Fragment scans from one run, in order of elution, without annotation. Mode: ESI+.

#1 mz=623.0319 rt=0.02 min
125.962 : 39
269.922 : 40
287.935 : 37
289.930 : 80
311.935 : 40
329.946 : 41
331.942 : 123
333.938 : 41
351.950 : 79
353.945 : 50
373.955 : 40
393.963 : 218
413.970 : 135
415.966 : 141
455.982 : 188
457.979 : 57
475.989 : 249
477.985 : 380
478.983 : 38
540.005 : 999
541.006 : 101
558.015 : 320
623.032 : 800

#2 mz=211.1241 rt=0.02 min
70.026 : 340
72.005 : 58
86.060 : 158
86.964 : 116
92.985 : 96
98.026 : 349
98.967 : 61
99.059 : 56
104.979 : 215
111.994 : 86
114.060 : 163
116.982 : 64
122.995 : 291
127.056 : 89
134.995 : 166
137.009 : 75
138.100 : 574
146.997 : 62
148.986 : 62
153.041 : 93
154.048 : 999
155.127 : 250
161.015 : 49
183.127 : 380
194.094 : 52
197.107 : 52
209.111 : 50
211.124 : 649

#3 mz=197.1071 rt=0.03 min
70.026 : 469
72.043 : 184
98.026 : 299
98.943 : 72
100.044 : 104
106.977 : 62
124.081 : 540
124.988 : 117
125.040 : 42
127.059 : 36
128.990 : 43
132.929 : 164
136.990 : 48
137.042 : 69
141.110 : 198
146.996 : 38
150.943 : 105
153.040 : 193
154.047 : 999
155.004 : 141
155.051 : 48
169.110 : 350
180.078 : 99
197.107 : 360

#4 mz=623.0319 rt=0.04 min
269.922 : 43
274.917 : 38
287.934 : 41
289.929 : 64
290.914 : 43
291.925 : 42
309.938 : 36
311.934 : 43
329.947 : 38
331.943 : 120
351.950 : 75
353.945 : 35
373.955 : 39
393.962 : 217
395.958 : 45
413.969 : 135
415.965 : 136
455.981 : 199
457.978 : 60
475.989 : 207
477.985 : 386
540.004 : 999
541.006 : 93
558.015 : 312
623.032 : 791

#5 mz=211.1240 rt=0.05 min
70.026 : 510
71.030 : 72
72.005 : 63
86.061 : 249
92.985 : 121
98.026 : 667
104.979 : 193
114.060 : 305
116.983 : 116
122.993 : 594
126.051 : 83
127.057 : 148
130.975 : 91
132.977 : 73
134.995 : 146
138.099 : 947
140.116 : 89
146.997 : 90
148.985 : 137
153.040 : 155
154.047 : 999
155.051 : 118
155.129 : 138
161.016 : 79
174.960 : 90
183.127 : 273
194.094 : 82
211.124 : 867

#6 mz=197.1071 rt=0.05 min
70.027 : 483
70.920 : 56
72.043 : 44
98.027 : 367
98.942 : 169
100.045 : 58
106.975 : 69
110.028 : 42
111.995 : 71
114.918 : 42
116.953 : 64
124.082 : 491
124.989 : 113
125.042 : 43
132.930 : 207
134.969 : 49
136.072 : 43
136.990 : 60
141.110 : 190
142.927 : 107
148.994 : 44
150.944 : 135
152.080 : 53
153.039 : 88
154.047 : 999
155.052 : 46
169.109 : 321
197.106 : 399

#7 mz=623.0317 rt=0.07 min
289.929 : 79
290.914 : 42
291.925 : 42
311.934 : 37
329.949 : 47
331.943 : 118
351.949 : 96
352.936 : 39
353.947 : 47
373.955 : 40
393.963 : 209
395.960 : 40
413.970 : 157
415.965 : 131
455.982 : 189
457.977 : 63
475.988 : 226
477.985 : 376
540.004 : 999
541.006 : 96
558.014 : 296
623.032 : 817

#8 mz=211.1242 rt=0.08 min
70.027 : 656
72.007 : 93
86.060 : 137
86.965 : 66
98.026 : 406
98.942 : 93
104.980 : 129
110.028 : 80
111.996 : 80
112.960 : 68
114.060 : 302
116.982 : 163
122.993 : 453
126.049 : 130
127.056 : 85
132.975 : 96
134.995 : 333
138.100 : 656
148.985 : 65
153.006 : 76
153.040 : 179
154.048 : 999
155.053 : 131
155.128 : 196
166.097 : 76
183.125 : 206
194.095 : 145
211.125 : 666

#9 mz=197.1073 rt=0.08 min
70.026 : 246
70.919 : 44
72.042 : 124
98.026 : 312
98.941 : 74
100.042 : 128
116.957 : 59
120.977 : 45
124.082 : 433
124.989 : 64
125.041 : 71
126.049 : 42
132.930 : 157
134.971 : 36
136.083 : 40
136.990 : 39
137.044 : 74
141.110 : 131
150.944 : 128
153.040 : 120
154.048 : 999
155.005 : 73
155.054 : 59
169.109 : 221
170.111 : 56
180.077 : 46
195.090 : 34
197.107 : 482

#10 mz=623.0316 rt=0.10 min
269.921 : 42
287.935 : 39
289.929 : 69
290.914 : 46
291.925 : 46
329.947 : 36
331.943 : 116
333.938 : 38
351.950 : 71
353.947 : 46
373.955 : 46
393.963 : 209
395.959 : 38
413.969 : 129
415.966 : 123
455.983 : 195
457.977 : 71
475.989 : 193
477.985 : 359
478.983 : 38
540.003 : 999
541.006 : 89
558.015 : 319
559.019 : 39
623.031 : 814

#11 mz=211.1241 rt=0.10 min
70.026 : 469
72.006 : 62
86.061 : 166
92.985 : 84
98.026 : 267
104.980 : 130
114.060 : 285
116.984 : 133
122.993 : 426
127.058 : 112
130.972 : 101
132.930 : 62
134.994 : 498
137.014 : 67
137.044 : 63
138.100 : 623
139.107 : 64
153.040 : 109
154.049 : 999
155.053 : 76
155.129 : 158
161.014 : 72
166.102 : 80
176.956 : 59
183.126 : 221
194.096 : 78
197.108 : 106
211.123 : 690

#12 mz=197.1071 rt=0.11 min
70.027 : 297
72.041 : 149
72.897 : 54
98.027 : 214
98.941 : 131
100.042 : 154
106.976 : 45
116.953 : 75
120.978 : 52
121.045 : 40
124.082 : 500
124.988 : 82
126.050 : 48
132.929 : 78
137.043 : 62
141.110 : 168
142.927 : 58
146.997 : 57
150.942 : 146
152.082 : 55
153.040 : 161
154.048 : 999
155.052 : 77
165.055 : 56
169.110 : 281
180.080 : 66
195.091 : 67
197.107 : 343

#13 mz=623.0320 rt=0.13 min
269.921 : 48
287.932 : 38
289.930 : 72
290.913 : 58
331.941 : 127
333.938 : 38
351.949 : 92
353.948 : 48
373.956 : 43
393.963 : 234
395.959 : 45
413.970 : 143
415.965 : 137
455.982 : 188
457.978 : 55
475.989 : 234
477.985 : 387
540.004 : 999
541.006 : 76
558.014 : 355
623.032 : 895

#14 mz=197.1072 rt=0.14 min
70.025 : 377
70.919 : 42
72.898 : 83
98.026 : 335
98.942 : 134
100.041 : 112
110.028 : 41
111.995 : 39
124.082 : 545
124.990 : 55
125.042 : 43
125.087 : 39
127.056 : 41
130.972 : 61
132.929 : 246
134.970 : 54
136.991 : 47
141.110 : 86
146.999 : 38
150.942 : 165
153.040 : 243
153.078 : 39
154.048 : 999
155.005 : 59
155.053 : 75
169.110 : 313
180.077 : 71
197.106 : 396

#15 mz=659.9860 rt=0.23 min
112.864 : 510
114.863 : 210
122.893 : 171
175.095 : 278
177.039 : 161
180.882 : 119
191.017 : 134
191.056 : 953
193.014 : 170
207.030 : 999
209.998 : 194
219.064 : 550
223.007 : 223
225.973 : 139
235.038 : 328
270.859 : 146
430.197 : 163
442.205 : 222
458.170 : 274
506.197 : 360
522.173 : 336
529.272 : 191
547.318 : 127
585.276 : 253
615.238 : 124
656.332 : 174
657.333 : 322
658.313 : 151

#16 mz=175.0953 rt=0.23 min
70.026 : 999
71.010 : 39
84.045 : 184
97.041 : 59
98.026 : 52
100.976 : 83
102.991 : 61
114.993 : 96
116.041 : 86
118.054 : 53
118.989 : 171
120.986 : 53
121.003 : 66
130.068 : 279
133.006 : 99
135.005 : 40
137.001 : 97
138.997 : 43
175.094 : 89

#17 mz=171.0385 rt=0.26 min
70.026 : 73
84.046 : 157
93.009 : 40
94.031 : 77
110.039 : 113
112.046 : 39
124.045 : 37
128.019 : 41
134.030 : 110
151.059 : 98
152.047 : 48
155.035 : 112
157.050 : 40
169.111 : 39
171.039 : 999

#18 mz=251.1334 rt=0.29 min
70.026 : 37
81.008 : 12
82.016 : 25
83.024 : 22
86.061 : 18
93.010 : 28
95.026 : 21
97.042 : 14
98.026 : 122
110.039 : 367
111.042 : 19
122.066 : 39
125.041 : 218
154.048 : 26
166.036 : 33
166.109 : 32
167.093 : 383
168.097 : 20
178.111 : 122
190.112 : 11
194.107 : 107
195.091 : 999
196.094 : 43
220.089 : 14
223.136 : 27
234.106 : 19
237.116 : 12
251.133 : 66

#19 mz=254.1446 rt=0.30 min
70.026 : 45
97.042 : 18
98.026 : 149
110.040 : 29
111.042 : 13
122.066 : 39
125.041 : 270
126.045 : 15
154.048 : 27
166.109 : 37
167.093 : 439
168.096 : 31
193.075 : 11
194.107 : 120
195.091 : 999
196.094 : 71
197.103 : 10
220.088 : 18
237.117 : 14
254.145 : 87

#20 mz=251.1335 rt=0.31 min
70.026 : 42
82.016 : 35
83.024 : 40
86.061 : 19
93.010 : 29
95.026 : 27
97.042 : 16
98.026 : 113
110.039 : 464
111.042 : 19
122.067 : 42
123.025 : 14
125.041 : 251
154.048 : 21
166.036 : 37
166.109 : 43
167.093 : 444
168.096 : 21
178.111 : 139
190.112 : 16
194.107 : 130
195.091 : 999
196.094 : 50
220.088 : 14
223.137 : 31
234.105 : 25
237.117 : 18
251.133 : 70

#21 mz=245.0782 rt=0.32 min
70.026 : 41
84.008 : 50
84.044 : 18
86.060 : 12
98.027 : 17
110.039 : 27
120.050 : 12
125.041 : 491
126.044 : 26
153.040 : 15
153.076 : 122
181.074 : 999
182.077 : 58
183.083 : 10

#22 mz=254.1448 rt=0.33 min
70.026 : 34
97.043 : 16
98.026 : 121
110.039 : 24
122.066 : 35
125.041 : 225
126.044 : 14
154.047 : 22
166.109 : 45
167.093 : 429
168.097 : 29
194.107 : 147
195.091 : 999
196.094 : 70
197.101 : 10
220.089 : 18
237.116 : 16
254.145 : 105

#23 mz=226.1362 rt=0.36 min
70.026 : 132
84.045 : 135
95.015 : 11
97.042 : 16
98.026 : 47
99.058 : 19
110.039 : 13
111.995 : 10
112.044 : 67
125.041 : 999
126.045 : 48
127.056 : 30
129.073 : 10
136.084 : 40
137.043 : 12
138.101 : 22
139.059 : 14
153.039 : 92
154.048 : 527
155.051 : 25
181.074 : 16
181.110 : 182
182.114 : 12
183.125 : 17
209.108 : 905
210.111 : 58
211.123 : 33
226.136 : 60

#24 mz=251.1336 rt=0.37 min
70.026 : 40
82.016 : 12
83.024 : 13
86.061 : 11
93.010 : 13
95.026 : 12
97.042 : 19
98.026 : 129
110.039 : 224
122.066 : 39
125.041 : 238
154.048 : 25
166.036 : 20
166.109 : 51
167.093 : 458
168.097 : 20
178.110 : 78
194.107 : 176
195.091 : 999
196.094 : 38
220.089 : 23
223.136 : 17
234.105 : 11
237.117 : 19
251.133 : 42

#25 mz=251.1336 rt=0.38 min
70.026 : 37
82.016 : 12
83.024 : 14
93.010 : 14
95.026 : 12
97.042 : 20
98.026 : 133
110.039 : 201
112.055 : 10
122.066 : 43
125.041 : 233
126.045 : 11
153.040 : 10
154.048 : 25
166.036 : 21
166.109 : 52
167.093 : 468
168.097 : 23
178.110 : 69
194.107 : 168
195.091 : 999
196.095 : 41
220.089 : 20
223.136 : 17
234.106 : 10
237.117 : 17
251.133 : 38

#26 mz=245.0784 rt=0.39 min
70.026 : 45
84.008 : 28
84.045 : 45
98.027 : 10
110.039 : 75
125.041 : 457
126.045 : 21
130.036 : 13
153.040 : 18
153.076 : 120
181.074 : 999
182.077 : 62
231.106 : 13

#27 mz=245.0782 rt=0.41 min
70.026 : 49
84.008 : 29
84.045 : 33
97.042 : 10
110.039 : 61
125.041 : 475
126.044 : 23
130.036 : 12
153.040 : 16
153.076 : 120
154.080 : 10
181.074 : 999
182.077 : 63

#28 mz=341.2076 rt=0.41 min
70.026 : 359
84.045 : 235
86.061 : 102
98.027 : 84
110.039 : 379
116.039 : 70
120.051 : 80
126.025 : 74
129.073 : 456
130.035 : 58
130.057 : 243
136.048 : 150
146.032 : 58
147.086 : 456
150.050 : 108
156.050 : 71
158.034 : 61
181.075 : 70
187.081 : 104
195.091 : 122
196.094 : 63
201.101 : 57
209.106 : 87
215.073 : 69
226.137 : 201
244.148 : 999
245.151 : 123
341.208 : 250

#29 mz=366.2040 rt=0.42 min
86.060 : 74
95.026 : 31
110.039 : 999
111.042 : 74
116.039 : 49
120.050 : 257
122.041 : 29
138.037 : 61
153.076 : 42
156.051 : 104
166.036 : 593
166.061 : 104
167.039 : 47
176.058 : 29
178.111 : 238
179.114 : 30
181.075 : 62
190.112 : 84
199.086 : 59
221.084 : 66
223.136 : 181
234.105 : 334
235.102 : 253
236.104 : 38
249.081 : 49
251.133 : 323
252.136 : 38
253.113 : 68

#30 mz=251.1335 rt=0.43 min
70.026 : 34
81.008 : 12
82.016 : 25
83.024 : 28
86.060 : 23
93.010 : 33
95.026 : 24
98.026 : 93
110.039 : 470
111.042 : 19
122.066 : 30
125.041 : 205
138.038 : 11
154.048 : 25
166.036 : 41
166.109 : 15
167.093 : 310
168.096 : 14
178.111 : 154
179.113 : 12
190.112 : 14
194.107 : 57
195.091 : 999
196.095 : 45
223.136 : 35
234.105 : 24
237.117 : 12
251.134 : 85

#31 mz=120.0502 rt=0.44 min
64.999 : 67
77.001 : 375
78.008 : 30
79.019 : 21
80.999 : 17
91.019 : 586
92.022 : 39
93.023 : 35
93.034 : 39
95.015 : 101
102.014 : 151
103.021 : 999
104.024 : 136
105.012 : 130
118.033 : 128
120.050 : 232

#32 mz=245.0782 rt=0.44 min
70.026 : 37
84.008 : 25
84.045 : 20
110.039 : 28
125.041 : 491
126.044 : 18
153.039 : 21
153.076 : 138
181.074 : 999
182.077 : 61

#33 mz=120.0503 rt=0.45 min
64.998 : 87
77.001 : 466
78.005 : 46
80.013 : 25
80.997 : 21
91.020 : 583
95.015 : 187
102.014 : 102
103.021 : 999
104.024 : 88
105.012 : 121
105.038 : 19
118.033 : 155
120.050 : 158

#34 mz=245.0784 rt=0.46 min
70.026 : 41
84.008 : 32
84.045 : 20
110.039 : 27
125.041 : 492
126.044 : 23
153.040 : 18
153.076 : 140
181.074 : 999
182.077 : 58
183.082 : 10

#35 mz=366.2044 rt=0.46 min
86.060 : 62
95.026 : 36
110.039 : 999
111.042 : 66
116.039 : 42
120.050 : 224
122.041 : 23
138.038 : 72
153.077 : 34
156.051 : 114
166.036 : 643
166.061 : 73
167.040 : 51
178.111 : 241
179.113 : 25
181.074 : 37
190.112 : 88
199.087 : 44
221.083 : 55
223.136 : 216
224.139 : 27
234.106 : 351
235.102 : 281
236.104 : 39
249.081 : 26
251.133 : 343
252.136 : 41
253.113 : 84

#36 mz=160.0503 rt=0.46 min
91.019 : 12
103.021 : 22
105.038 : 19
115.023 : 245
116.026 : 23
117.026 : 179
118.033 : 30
128.021 : 14
129.027 : 10
130.036 : 999
131.041 : 109
132.052 : 261
133.054 : 21
140.022 : 11
142.037 : 70
143.046 : 312
144.048 : 20
158.034 : 37
160.050 : 366

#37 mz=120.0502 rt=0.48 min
64.999 : 31
77.001 : 247
78.005 : 29
80.998 : 40
91.019 : 438
92.023 : 46
93.025 : 24
95.015 : 120
102.013 : 107
103.021 : 999
104.025 : 117
105.012 : 125
117.026 : 12
118.035 : 93
120.050 : 115

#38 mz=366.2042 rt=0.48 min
86.061 : 69
93.010 : 20
95.026 : 32
110.039 : 999
111.042 : 70
116.040 : 38
120.050 : 165
122.041 : 19
138.038 : 70
153.077 : 20
156.051 : 112
166.036 : 603
166.061 : 63
167.039 : 49
178.111 : 245
179.114 : 24
181.074 : 32
190.112 : 76
199.087 : 34
223.136 : 190
224.139 : 22
234.105 : 332
235.102 : 266
236.104 : 40
251.134 : 320
252.136 : 42
253.113 : 93
269.146 : 18

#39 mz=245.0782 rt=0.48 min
70.026 : 28
84.008 : 23
84.044 : 19
110.039 : 16
125.041 : 423
126.044 : 17
141.075 : 11
153.040 : 13
153.076 : 111
181.074 : 999
182.077 : 59
226.144 : 11

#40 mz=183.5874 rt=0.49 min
69.030 : 11
70.026 : 37
81.008 : 13
83.024 : 113
86.061 : 82
93.010 : 123
95.026 : 12
110.039 : 999
111.043 : 39
116.039 : 39
125.041 : 28
156.051 : 46
162.078 : 14
178.110 : 10
181.074 : 23
182.077 : 15

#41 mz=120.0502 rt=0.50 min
64.998 : 77
77.001 : 390
78.006 : 21
80.995 : 19
91.019 : 575
92.025 : 41
93.035 : 37
95.015 : 206
102.013 : 115
103.021 : 999
104.025 : 69
105.012 : 211
117.027 : 25
118.035 : 120
120.051 : 116

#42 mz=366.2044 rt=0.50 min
86.060 : 70
93.011 : 23
95.026 : 36
110.039 : 999
111.043 : 71
116.040 : 46
120.050 : 162
122.041 : 25
136.047 : 21
138.038 : 76
153.077 : 25
156.051 : 117
166.036 : 613
166.060 : 57
167.039 : 48
178.111 : 238
179.114 : 33
181.075 : 38
190.111 : 81
199.087 : 31
223.136 : 208
224.139 : 23
234.106 : 314
235.102 : 265
236.105 : 36
251.134 : 302
252.137 : 40
253.113 : 90

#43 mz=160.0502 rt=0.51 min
103.022 : 24
105.037 : 26
115.023 : 220
116.026 : 21
117.027 : 175
118.033 : 21
128.020 : 13
129.028 : 11
130.036 : 999
131.042 : 87
132.052 : 258
133.024 : 10
133.056 : 11
141.029 : 11
142.037 : 74
143.045 : 309
144.049 : 19
158.034 : 34
160.050 : 363

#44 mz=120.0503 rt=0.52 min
64.999 : 72
77.001 : 367
80.998 : 25
91.019 : 620
92.024 : 61
93.033 : 54
95.014 : 139
102.013 : 115
102.993 : 19
103.021 : 999
104.025 : 84
105.016 : 83
117.027 : 25
118.035 : 106
120.050 : 131

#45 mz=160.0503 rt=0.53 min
91.019 : 13
102.013 : 10
103.021 : 23
105.037 : 27
115.023 : 236
116.026 : 18
117.027 : 160
118.033 : 24
129.029 : 14
130.036 : 999
131.041 : 104
132.052 : 267
133.025 : 13
133.055 : 22
140.022 : 12
142.037 : 61
143.046 : 320
144.048 : 18
158.034 : 37
160.050 : 351

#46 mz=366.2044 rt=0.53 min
84.045 : 42
86.060 : 71
105.037 : 155
110.039 : 999
111.042 : 67
116.039 : 37
120.050 : 133
122.066 : 42
129.074 : 34
136.047 : 71
138.037 : 56
156.051 : 112
166.036 : 499
166.061 : 46
167.038 : 42
178.111 : 266
181.074 : 330
182.077 : 42
190.113 : 73
195.091 : 76
203.081 : 46
223.136 : 207
234.106 : 263
235.102 : 258
236.104 : 32
251.133 : 271
252.135 : 35
253.113 : 77

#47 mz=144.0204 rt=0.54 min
70.956 : 34
71.964 : 15
80.013 : 27
84.975 : 22
85.982 : 21
97.973 : 11
98.993 : 30
111.990 : 367
112.998 : 999
114.002 : 52
114.994 : 31
126.007 : 250
127.011 : 14
144.020 : 229

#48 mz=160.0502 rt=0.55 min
91.019 : 16
103.021 : 27
105.038 : 21
115.023 : 233
116.026 : 21
117.027 : 180
118.032 : 22
129.028 : 15
130.036 : 999
131.041 : 89
132.052 : 252
133.024 : 10
133.056 : 24
141.029 : 11
142.037 : 84
143.045 : 340
144.049 : 25
158.034 : 33
160.050 : 354

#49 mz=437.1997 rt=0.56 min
70.026 : 183
84.045 : 19
86.061 : 63
110.039 : 350
111.043 : 24
116.040 : 21
120.050 : 44
129.073 : 36
130.020 : 28
136.047 : 775
137.051 : 87
147.050 : 44
156.051 : 423
157.053 : 35
169.110 : 25
181.074 : 68
203.082 : 999
204.085 : 109
207.093 : 215
208.094 : 37
230.096 : 43
235.097 : 42
244.112 : 72
253.111 : 31
267.062 : 28
322.174 : 24
419.194 : 21
435.231 : 21

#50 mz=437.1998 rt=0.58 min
70.026 : 177
84.045 : 18
86.060 : 75
110.039 : 286
111.043 : 19
119.018 : 23
120.050 : 19
129.073 : 19
136.047 : 732
137.051 : 94
147.050 : 33
156.051 : 382
156.112 : 22
157.053 : 43
173.106 : 33
181.075 : 32
185.069 : 18
201.103 : 29
203.082 : 999
204.085 : 99
207.092 : 206
208.096 : 39
213.067 : 19
230.094 : 40
235.095 : 44
244.113 : 55
253.113 : 18
391.201 : 19

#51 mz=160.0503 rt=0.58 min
91.019 : 14
103.021 : 28
105.036 : 24
115.023 : 219
116.023 : 22
117.026 : 172
118.033 : 33
129.029 : 12
130.036 : 999
131.041 : 99
132.052 : 256
133.024 : 17
133.056 : 20
140.021 : 13
142.037 : 77
143.046 : 307
144.050 : 17
158.035 : 30
160.050 : 364

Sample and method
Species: Staphylococcus sp.
MS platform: impact HD
Extract: SPE HLB, 100% MeOH elution
Medium: TSB
Setting: human skin isolate
Material: culture extract of skin isolate
Title: Human Skin Microbiome Isolates
Repository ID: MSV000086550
